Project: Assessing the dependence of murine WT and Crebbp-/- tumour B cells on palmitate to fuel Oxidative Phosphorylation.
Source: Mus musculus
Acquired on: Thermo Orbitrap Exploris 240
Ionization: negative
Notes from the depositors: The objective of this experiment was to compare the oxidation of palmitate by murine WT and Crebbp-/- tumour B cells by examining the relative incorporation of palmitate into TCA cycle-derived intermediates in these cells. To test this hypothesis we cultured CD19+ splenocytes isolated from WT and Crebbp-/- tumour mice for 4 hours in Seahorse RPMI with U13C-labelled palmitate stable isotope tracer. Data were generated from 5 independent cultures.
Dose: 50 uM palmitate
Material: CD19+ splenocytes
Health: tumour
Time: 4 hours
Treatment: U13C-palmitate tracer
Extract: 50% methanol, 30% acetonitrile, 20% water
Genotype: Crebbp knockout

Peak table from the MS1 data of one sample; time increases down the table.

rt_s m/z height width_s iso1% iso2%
464 397.004 9.7e4 15 - -
464 487.151 6.2e4 6 - -
464 241.012 5.7e4 9 - -
464 502.156 5.3e4 8 - -
464 225.034 4.9e4 6 - -
464 589.220 4.8e4 7 - -
464 365.150 4.6e4 18 - -
464 273.008 4.5e4 6 - -
465 334.105 3.8e5 7 10 -
465 154.062 3.7e5 24 - -
465 292.059 2.4e5 8 - -
465 503.146 1.4e5 7 - -
465 351.060 5.3e4 7 - -
465 335.082 4.2e4 9 - -
466 320.026 1.0e5 13 33 -
466 185.042 6.2e4 11 - -
466 183.018 5.6e4 14 - -
466 497.128 5.5e4 8 - -
466 169.051 4.3e4 106 - -
466 322.113 4.3e4 10 - -
466 168.015 4.3e4 12 - -
466 778.326 4.2e4 10 - -
466 230.039 4.1e4 12 - -
467 131.046 7.4e5 4 - -
467 201.019 1.7e5 13 - -
467 735.289 1.5e5 8 - -
467 145.065 1.1e5 10 - -
467 109.041 8.3e4 18 - -
467 540.176 5.8e4 6 - -
467 860.303 4.2e4 6 - -
467 203.056 3.8e4 102 - -
467 706.152 3.8e4 8 - -
467 137.036 3.7e4 85 - -
468 524.201 7.5e5 8 21 4
468 481.164 5.2e5 7 20 -
468 692.252 2.3e5 7 22 -
468 329.087 1.7e5 7 - -
468 664.118 1.6e5 9 - -
468 643.198 1.5e5 6 - -
468 686.235 1.2e5 7 28 -
468 649.216 1.0e5 6 - -
468 670.257 7.8e4 7 - -
468 265.021 6.8e4 10 - -
468 308.057 5.6e4 21 - -
468 314.110 4.3e4 6 - -
468 240.143 4.1e4 104 - -
469 475.147 3.2e5 7 20 -
469 459.170 2.8e5 7 23 13
469 146.059 1.7e5 8 - -
469 329.078 1.7e5 9 - -
469 627.221 8.2e4 6 36 -
469 423.001 6.6e4 7 - -
469 538.101 6.1e4 10 - -
469 497.139 5.2e4 6 - -
469 336.898 5.0e4 37 - -
469 854.286 4.5e4 6 - -
469 243.039 3.8e4 6 - -
469 150.079 3.8e4 6 - -
469 126.020 3.8e4 99 - -
470 127.051 6.1e5 9 6 -
470 567.238 3.5e5 10 22 -
470 345.023 1.3e5 9 - -
470 229.044 5.4e4 13 - -
470 327.013 4.7e4 8 - -
470 143.046 4.5e4 8 - -
470 736.292 4.3e4 7 - -
471 629.183 7.1e4 6 - -
471 613.205 6.2e4 5 - -
471 635.200 5.4e4 6 - -
471 211.010 3.9e4 86 - -
472 116.929 4.9e5 4 - -
472 182.987 2.3e5 4 - -
472 100.934 1.9e5 5 - -
472 461.131 1.4e5 7 - -
472 200.997 1.3e5 4 - -
472 445.154 1.2e5 6 - -
472 682.158 5.1e4 6 - -
472 145.067 4.8e4 7 - -
472 239.112 3.8e4 104 - -
472 378.994 3.8e4 9 - -
473 510.185 3.1e5 6 13 -
473 514.107 3.1e5 7 20 -
473 277.115 3.0e5 7 10 -
473 467.148 2.3e5 6 13 -
473 678.237 9.0e4 7 35 -
473 721.273 8.1e4 7 - -
473 315.071 6.8e4 7 - -
473 672.220 5.3e4 6 - -
473 615.167 4.3e4 4 - -
473 656.242 4.2e4 6 - -
474 113.036 7.6e5 9 5 -
474 453.133 1.3e5 7 - -
474 492.125 1.1e5 6 - -
474 725.195 9.9e4 8 - -
474 315.062 9.4e4 8 - -
474 447.116 7.6e4 6 - -
474 431.138 6.8e4 6 - -
474 768.232 5.9e4 8 - -
475 285.082 5.3e5 6 9 -
475 114.020 3.0e5 10 - -
475 263.100 1.1e5 6 - -
475 95.025 1.0e5 12 - -
475 347.053 8.1e4 10 - -
475 299.085 7.4e4 9 - -
475 321.079 7.3e4 9 - -
475 132.043 6.5e4 9 - -
475 664.221 5.6e4 5 - -
476 557.144 4.2e5 9 20 -
476 500.091 2.4e5 6 15 -
476 195.051 2.2e5 19 - -
476 153.028 1.6e5 9 - -
476 496.169 1.2e5 6 - -
476 553.222 1.2e5 8 - -
476 165.058 1.1e5 13 - -
476 424.033 9.1e4 9 - -
476 668.143 5.7e4 6 - -
476 306.011 5.6e4 9 - -
476 301.047 5.2e4 5 - -
476 715.102 4.9e4 6 - -
476 307.064 4.6e4 6 - -
476 439.117 4.3e4 4 - -
476 314.097 4.3e4 16 - -
476 478.109 4.3e4 6 - -
476 166.066 4.0e4 148 - -
476 305.011 6.6e5 9 - -
476 187.004 9.2e4 9 - -
476 693.119 8.5e4 8 - -
476 711.179 8.1e4 7 - -
476 382.989 6.0e4 9 - -
476 300.081 4.3e4 14 - -
476 285.069 4.0e4 6 - -
477 320.090 1.8e5 9 - -
477 193.021 8.6e4 7 - -
477 794.156 5.8e4 7 - -
477 808.171 5.8e4 11 - -
477 307.008 4.9e4 9 - -
477 171.026 4.3e4 8 - -
477 816.138 4.1e4 7 - -
478 368.038 1.8e5 9 - -
478 226.996 4.8e4 7 - -
478 579.125 4.2e4 7 - -
479 377.142 1.2e5 10 - -
479 258.921 4.2e4 15 - -
479 355.098 3.9e4 6 - -
480 540.054 2.0e5 10 21 -
480 206.047 1.7e5 10 - -
480 873.190 8.7e4 9 32 -
480 232.925 8.3e4 16 - -
480 276.932 6.6e4 13 - -
480 235.954 5.8e4 8 - -
480 73.567 4.7e4 10 - -
480 122.968 3.7e4 9 - -
481 172.958 4.7e5 10 - -
481 116.929 4.4e5 4 - -
481 154.947 9.1e4 9 - -
481 218.067 6.5e4 8 - -
481 250.037 5.6e4 10 - -
481 173.958 5.1e4 8 - -
482 170.997 7.4e5 23 - -
482 324.094 2.3e5 10 13 23
482 321.130 1.3e5 9 - -
482 653.140 1.2e5 10 - -
482 306.064 1.0e5 6 - -
482 684.084 7.9e4 7 - -
482 166.023 7.1e4 48 - -
482 76.519 5.9e4 5 - -
482 193.014 4.0e4 40 - -
482 167.054 4.0e4 6 - -
482 390.020 3.9e4 6 - -
483 539.146 2.4e5 12 - -
483 350.040 1.1e5 7 - -
483 344.023 9.0e4 6 - -
483 106.041 6.8e4 6 - -
483 675.122 5.7e4 10 - -
483 728.252 5.4e4 11 - -
483 344.032 5.0e4 10 - -
483 488.028 4.6e4 10 - -
483 310.079 4.1e4 8 - -
483 224.028 3.8e4 115 - -
484 613.160 3.3e5 7 24 12
484 310.090 2.6e5 10 - -
484 307.075 1.5e5 10 - -
484 824.248 5.9e4 6 - -
484 657.125 5.4e4 6 - -
484 410.050 4.4e4 8 - -
484 846.231 4.3e4 7 - -
484 750.235 4.2e4 7 - -
484 288.066 4.0e4 9 - -
485 116.929 6.8e5 4 - -
485 311.093 6.6e5 11 6 5
485 150.059 6.4e5 5 - -
485 309.087 3.5e5 10 - -
485 165.059 2.6e5 15 10 -
485 272.883 2.2e5 4 - -
485 195.906 2.2e5 4 - -
485 635.143 1.7e5 7 27 -
485 152.535 1.4e5 7 - -
485 272.089 1.3e5 10 - -
485 406.002 1.2e5 8 - -
485 431.091 4.9e4 6 - -
486 517.164 3.9e5 11 21 9
486 167.066 2.0e5 15 - -
486 306.088 9.9e4 11 - -
486 306.086 6.3e4 11 - -
486 446.091 5.7e4 8 - -
486 381.122 5.6e4 7 - -
486 499.100 4.9e4 11 - -
487 321.088 2.3e5 15 14 -
487 304.061 1.8e5 14 - -
487 99.045 9.7e4 16 - -
487 379.116 9.6e4 9 - -
487 172.041 4.8e4 14 - -
487 540.150 4.7e4 11 - -
487 208.020 4.4e4 16 - -
487 489.143 4.4e4 7 - -
488 151.063 5.8e5 5 - -
488 168.028 4.0e5 15 - -
488 170.035 1.9e5 15 - -
488 305.045 1.9e5 11 - -
488 497.093 1.1e5 11 - -
488 202.003 8.8e4 15 - -
488 491.076 7.2e4 10 - -
488 475.099 5.1e4 10 - -
488 390.981 5.0e4 18 - -
488 204.010 4.1e4 13 - -
489 183.971 3.1e5 4 - -
489 475.112 1.3e5 11 33 -
489 382.550 1.0e5 8 - -
489 146.042 9.5e4 6 - -
489 121.041 7.9e4 33 - -
489 322.018 7.8e4 14 - -
489 477.118 7.3e4 8 - -
489 478.122 4.4e4 8 - -
489 273.038 4.2e4 6 - -
489 231.062 1.3e5 7 - -
489 188.056 6.6e4 12 - -
489 233.069 6.4e4 5 - -
489 189.040 6.2e4 36 - -
490 209.030 1.7e5 54 - -
490 317.075 1.4e5 9 - -
490 766.108 1.2e5 9 - -
490 568.222 1.2e5 11 41 -
490 809.155 6.8e4 11 49 56
490 570.228 5.5e4 11 - -
490 133.052 4.8e4 7 - -
490 149.050 4.3e4 9 - -
490 308.057 4.2e4 16 - -
490 168.067 4.0e4 30 - -
490 194.119 4.0e4 37 - -
490 396.166 3.9e4 21 - -
491 104.035 6.9e5 9 - -
491 129.019 6.7e5 80 - -
491 116.929 6.2e5 4 - -
491 318.091 5.4e5 9 - -
491 245.971 5.3e5 4 23 -
491 110.985 4.6e5 5 - -
491 87.009 3.4e5 385 - -
491 272.883 2.7e5 6 - -
491 247.978 2.6e5 5 - -
491 360.144 2.4e5 10 - -
491 339.069 1.9e5 10 - -
491 320.011 1.8e5 14 17 -
491 201.981 1.7e5 4 - -
491 333.053 1.7e5 9 - -
491 185.977 1.6e5 9 - -
491 528.175 1.4e5 9 - -
491 184.974 1.4e5 5 - -
491 100.934 1.3e5 6 - -
491 338.066 1.2e5 14 - -
491 341.076 1.1e5 9 - -
491 124.007 1.0e5 5 - -
491 397.988 9.9e4 11 - -
491 145.014 9.8e4 11 - -
491 318.079 9.1e4 9 - -
491 334.056 8.4e4 10 - -
491 105.066 8.0e4 11 - -
491 266.940 7.6e4 7 - -
491 461.160 6.3e4 18 - -
491 282.027 6.3e4 8 - -
491 297.113 5.6e4 8 - -
491 515.091 5.5e4 12 - -
491 243.062 5.1e4 7 - -
491 265.148 5.1e4 14 - -
491 486.123 5.0e4 7 - -
491 326.125 4.7e4 17 - -
491 337.051 4.5e4 8 - -
491 440.051 4.1e4 9 - -
492 316.084 4.5e5 9 - -
492 321.101 1.9e5 8 - -
492 526.169 1.6e5 9 44 20
492 188.963 1.4e5 8 - -
492 104.063 1.2e5 8 - -
492 280.020 1.2e5 7 31 -
492 343.995 1.1e5 6 - -
492 293.099 9.7e4 9 - -
492 136.991 9.3e4 29 - -
492 295.106 9.1e4 9 - -
492 319.082 8.9e4 9 - -
492 530.182 8.7e4 8 - -
492 335.060 8.7e4 10 - -
492 529.179 8.6e4 10 - -
492 258.038 7.7e4 7 - -
492 531.185 6.3e4 8 - -
492 491.108 6.0e4 7 - -
492 342.079 5.3e4 8 - -
492 353.028 4.9e4 10 - -
492 335.068 4.7e4 5 - -
492 177.032 4.4e4 7 - -
492 481.109 4.2e4 6 - -
492 294.102 4.2e4 7 - -
492 186.041 4.2e4 18 - -
492 285.986 3.8e4 8 - -
492 552.164 3.8e4 5 - -
493 261.073 7.1e5 7 12 7
493 102.056 6.8e5 10 - -
493 319.094 5.8e5 8 - -
493 359.140 4.5e5 10 - -
493 320.098 2.9e5 9 - -
493 130.042 2.8e5 10 - -
493 103.059 2.4e5 10 - -
493 337.063 1.9e5 9 - -
493 322.073 1.9e5 7 - -
493 331.046 1.8e5 9 - -
493 129.039 1.7e5 9 - -
493 361.147 1.6e5 11 39 -
493 315.069 1.5e5 8 - -
493 106.041 1.2e5 5 - -
493 132.049 1.0e5 9 - -
493 340.073 9.5e4 10 - -
493 175.025 9.2e4 11 - -
493 322.105 9.2e4 8 - -
493 332.049 8.8e4 7 - -
493 327.997 7.5e4 10 - -
493 331.055 7.3e4 9 31 -
493 548.151 7.0e4 10 - -
493 333.062 6.3e4 7 - -
493 250.020 6.2e4 11 - -
493 316.072 6.1e4 9 - -
493 336.063 5.5e4 9 - -
493 296.109 4.9e4 6 - -
493 192.023 4.5e4 117 - -
493 478.099 4.3e4 5 - -
493 355.035 4.2e4 9 - -
494 73.030 5.2e5 71 - -
494 139.007 3.2e5 30 - -
494 214.049 1.8e5 8 - -
494 171.038 7.8e4 15 - -
494 204.051 7.5e4 11 - -
494 191.056 6.4e4 21 - -
494 339.057 5.3e4 7 - -
494 186.026 4.9e4 16 - -
494 201.040 4.3e4 18 - -
494 480.106 4.2e4 5 - -
494 184.002 4.0e4 13 - -
494 217.072 3.9e4 72 - -
494 323.108 3.8e4 5 - -
495 307.115 9.4e4 7 - -
495 550.157 5.3e4 11 - -
495 320.085 4.9e4 5 - -
496 500.154 9.3e4 5 53 -
496 169.031 8.5e4 17 - -
496 476.165 7.9e4 5 39 -
496 478.172 5.4e4 6 - -
496 304.115 4.0e4 6 - -
496 479.175 3.7e4 5 - -
497 78.959 4.9e5 9 - -
497 267.072 1.8e5 7 - -
497 540.200 1.2e5 5 29 -
497 332.122 8.3e4 6 - -
497 498.147 6.9e4 6 - -
497 333.125 5.7e4 6 - -
497 407.089 4.9e4 5 - -
497 542.206 4.8e4 6 - -
497 294.051 4.4e4 6 - -
497 529.122 3.9e4 7 - -
498 132.030 6.0e5 3 - -
498 116.929 4.5e5 4 - -
498 329.112 3.6e5 7 25 -
498 172.958 2.1e5 5 - -
498 134.037 1.9e5 3 - -
498 331.119 1.6e5 6 - -
498 489.143 1.1e5 12 - -
498 659.232 6.1e4 5 - -
498 723.266 5.2e4 5 - -
499 351.094 1.8e5 6 35 -
499 353.100 8.5e4 6 - -
499 131.046 6.3e4 4 - -
500 695.244 1.1e5 5 37 44
500 534.160 9.7e4 6 33 -
500 180.952 7.1e4 8 - -
500 536.167 4.5e4 5 - -
500 349.120 3.1e5 8 12 -
500 449.107 2.3e5 6 - -
500 576.213 1.8e5 6 19 -
500 461.113 1.2e5 6 - -
500 644.179 7.9e4 5 - -
500 570.173 5.7e4 5 - -
500 632.174 5.4e4 5 - -
500 174.947 4.6e4 10 - -
500 471.089 4.4e4 4 - -
